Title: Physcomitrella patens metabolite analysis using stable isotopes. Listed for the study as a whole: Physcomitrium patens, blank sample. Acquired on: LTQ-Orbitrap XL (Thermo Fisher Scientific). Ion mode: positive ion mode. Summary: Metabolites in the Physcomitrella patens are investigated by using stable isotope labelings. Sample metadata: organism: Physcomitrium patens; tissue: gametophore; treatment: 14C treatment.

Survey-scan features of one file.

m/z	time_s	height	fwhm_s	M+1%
389.144	1250	1.9e5	10	-
494.251	1250	1.9e5	8	-
393.185	1250	1.6e5	12	-
441.203	1250	1.5e5	8	-
519.220	1252	8.5e5	12	-
520.224	1252	8.4e5	12	-
521.227	1252	6.5e5	12	-
457.207	1252	5.4e5	8	-
458.210	1252	5.3e5	10	-
518.217	1252	4.3e5	12	-
522.230	1252	3.7e5	12	55
492.244	1252	2.8e5	8	-
493.248	1252	2.8e5	8	-
191.143	1252	1.8e5	10	-
274.238	1252	1.4e5	8	-
288.230	1253	3.1e5	9	-
287.226	1253	2.5e5	7	-
520.333	1253	2.3e5	8	21
412.096	1253	1.7e5	11	-
293.253	1254	4.6e5	9	32
333.156	1254	4.6e5	7	-
334.159	1254	2.2e5	7	-
411.092	1254	1.5e5	13	-
310.212	1256	5.9e5	9	-
415.115	1256	3.4e5	11	-
311.215	1256	3.1e5	9	-
624.266	1256	1.6e5	9	-
235.133	1256	1.5e5	12	-
249.061	1257	9.1e5	19	-
376.168	1257	8.3e5	9	33
411.206	1257	7.4e5	11	40
413.108	1257	6.3e5	11	-
357.154	1257	5.9e5	9	-
430.134	1257	5.6e5	11	-
340.160	1257	5.6e5	9	-
414.111	1257	5.4e5	11	-
431.138	1257	4.9e5	11	-
395.097	1257	4.7e5	11	-
341.164	1257	4.6e5	9	-
396.101	1257	4.2e5	11	-
231.050	1257	4.0e5	14	-
432.141	1257	3.2e5	11	-
621.256	1257	3.1e5	11	64
339.144	1257	3.0e5	9	-
358.158	1257	2.6e5	9	38
397.104	1257	2.4e5	11	-
342.167	1257	2.4e5	9	36
785.344	1257	2.4e5	6	-
786.347	1257	2.2e5	6	68
232.053	1257	2.1e5	21	-
416.118	1257	2.1e5	11	44
305.123	1257	2.0e5	13	-
433.144	1257	1.8e5	11	-
306.126	1257	1.8e5	11	-
623.263	1257	1.7e5	11	-
127.039	1257	1.5e5	19	-
396.186	1259	1.7e5	16	39
376.223	1261	1.0e6	16	-
377.226	1261	5.7e5	14	-
378.230	1261	3.6e5	13	-
379.233	1261	1.9e5	14	-
307.175	1262	2.4e5	8	-
145.122	1262	2.0e5	8	-
308.179	1262	1.7e5	11	-
462.199	1264	8.8e5	10	-
463.202	1264	7.8e5	13	-
461.195	1264	6.2e5	13	-
464.205	1264	5.3e5	12	-
465.209	1264	2.8e5	12	-
396.231	1267	7.6e5	8	-
703.228	1267	7.5e5	8	-
362.136	1267	6.8e5	12	40
467.185	1267	2.5e5	10	-
398.238	1267	2.3e5	8	-
468.189	1267	2.2e5	8	-
469.192	1267	1.7e5	8	-
704.231	1269	7.2e5	8	58
250.064	1269	4.6e5	20	-
397.235	1269	4.6e5	8	-
498.117	1269	4.2e5	10	-
702.224	1269	4.2e5	10	-
499.121	1269	3.7e5	8	-
497.114	1269	2.7e5	10	-
500.124	1269	2.6e5	10	47
466.182	1269	2.1e5	8	-
145.050	1269	2.1e5	14	-
251.067	1269	2.1e5	12	-
592.159	1269	1.9e5	10	-
309.154	1269	1.8e5	9	-
593.163	1269	1.8e5	8	55
772.286	1269	1.5e5	18	-
430.179	1271	8.0e5	9	-
470.168	1271	7.4e5	9	-
429.176	1271	7.1e5	9	-
431.182	1271	6.7e5	9	-
468.161	1271	6.1e5	9	-
471.171	1271	5.4e5	9	-
432.186	1271	3.9e5	10	-
147.102	1271	3.8e5	9	-
472.175	1271	2.8e5	9	-
433.189	1271	2.4e5	9	-
558.196	1271	1.7e5	9	65
469.165	1272	8.8e5	9	-
386.647	1272	4.6e5	15	55
393.141	1272	2.8e5	9	-
394.144	1272	2.6e5	9	-
395.147	1272	1.8e5	11	-
473.178	1272	1.5e5	9	-
651.266	1276	6.8e5	9	63
654.276	1276	2.7e5	11	62
483.682	1276	2.6e5	9	69
483.180	1276	2.5e5	8	-
410.167	1276	1.5e5	8	-
409.164	1276	1.4e5	8	-
667.261	1279	2.7e5	26	-
609.256	1279	2.3e5	9	63
564.359	1279	2.1e5	8	-
668.265	1279	1.9e5	27	-
384.187	1280	6.3e5	7	-
385.190	1280	5.0e5	7	-
293.087	1280	3.2e5	7	-
311.097	1280	3.1e5	8	-
386.193	1280	2.7e5	7	-
312.101	1280	2.4e5	7	-
294.090	1280	1.9e5	9	-
491.232	1280	1.8e5	7	-
195.088	1280	1.7e5	280	-
623.263	1283	2.6e5	9	-
578.208	1283	2.3e5	9	-
624.266	1283	2.3e5	9	-
625.269	1283	1.6e5	19	-
578.314	1285	1.8e5	16	-
578.320	1285	1.8e5	7	-
197.510	1285	1.6e5	13	-
578.382	1285	1.4e5	7	-
859.684	1286	7.8e5	9	-
477.170	1286	4.1e5	7	-
198.212	1286	3.4e5	11	-
188.622	1286	3.1e5	13	-
188.634	1286	3.0e5	13	-
188.625	1286	2.9e5	13	-
188.630	1286	2.8e5	13	-
188.617	1286	2.5e5	6	-
188.647	1286	2.4e5	13	-
578.173	1286	2.1e5	7	-
188.607	1286	2.1e5	13	-
479.177	1286	2.0e5	9	-
188.655	1286	1.8e5	13	-
132.102	1286	1.8e5	10	-
578.198	1286	1.7e5	7	-
478.173	1288	3.6e5	7	-
476.166	1288	3.5e5	9	-
188.638	1288	2.7e5	11	-
188.614	1288	2.4e5	13	-
188.643	1288	2.4e5	13	-
188.611	1288	2.4e5	14	-
188.650	1288	2.0e5	14	-
578.280	1288	2.0e5	13	-
578.448	1288	1.8e5	18	-
578.419	1288	1.6e5	16	-
578.331	1288	1.5e5	9	-
287.799	1288	1.5e5	13	80
197.515	1288	1.5e5	11	-
290.236	1289	8.7e5	7	-
290.249	1289	8.1e5	11	-
287.209	1289	6.7e5	9	-
287.256	1289	6.5e5	10	-
391.160	1289	5.8e5	7	-
287.203	1289	5.3e5	10	-
392.163	1289	5.2e5	9	-
288.260	1289	4.9e5	10	-
287.258	1289	4.4e5	9	-
287.261	1289	4.3e5	11	-
288.213	1289	4.2e5	14	-
291.252	1289	3.6e5	13	-
288.262	1289	3.4e5	9	-
288.265	1289	3.2e5	11	-
288.207	1289	3.1e5	10	-
289.216	1289	3.0e5	11	-
409.171	1289	3.0e5	7	-
393.167	1289	3.0e5	6	-
289.264	1289	2.9e5	11	-
188.619	1289	2.5e5	16	-
578.270	1289	2.3e5	14	-
289.210	1289	2.2e5	11	-
289.270	1289	1.9e5	10	-
188.603	1289	1.8e5	14	-
578.337	1289	1.8e5	9	-
188.598	1289	1.7e5	11	-
309.191	1289	1.6e5	11	-
198.208	1289	1.6e5	14	-
411.177	1289	1.5e5	9	-
290.268	1289	1.5e5	9	-
235.180	1290	8.4e5	16	-
288.267	1290	3.3e5	11	-
426.197	1290	2.7e5	7	-
198.215	1290	2.5e5	13	-
427.200	1290	2.5e5	7	34
410.174	1290	2.3e5	7	-
287.206	1292	4.8e5	13	-
